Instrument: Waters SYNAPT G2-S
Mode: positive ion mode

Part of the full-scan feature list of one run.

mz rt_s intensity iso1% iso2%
284.137 953 1.1e3 - -
475.002 953 8.7e2 - -
323.198 953 8.4e2 - -
445.082 953 8.2e2 - -
269.977 953 7.6e2 - -
290.014 953 6.4e2 - -
223.027 953 5.8e2 - -
848.767 956 6.4e3 56 -
796.735 956 6.4e3 56 -
836.769 956 5.0e3 50 -
221.084 956 3.8e3 25 -
523.469 956 3.4e3 49 -
537.485 956 3.2e3 46 -
416.036 956 3.1e3 - -
613.162 956 2.3e3 - -
223.063 956 2.3e3 - -
505.104 956 2.2e3 - -
371.064 956 2.0e3 - -
815.706 956 1.6e3 29 -
371.100 956 1.4e3 34 -
563.496 956 1.4e3 - -
601.519 956 1.4e3 - -
846.742 956 9.7e2 - -
599.503 956 8.5e2 - -
801.703 956 7.7e2 - -
841.719 956 7.5e2 86 -
357.012 956 7.5e2 - -
402.982 956 7.4e2 - -
813.604 956 6.5e2 - -
787.662 956 6.4e2 - -
325.986 956 6.4e2 - -
551.327 956 5.9e2 - -
810.752 961 7.2e3 53 13
577.516 961 3.5e3 50 -
549.486 961 2.5e3 - -
603.531 961 2.3e3 46 -
833.699 961 1.7e3 - -
191.001 961 1.4e3 - -
848.694 961 1.4e3 - -
801.689 961 1.2e3 - -
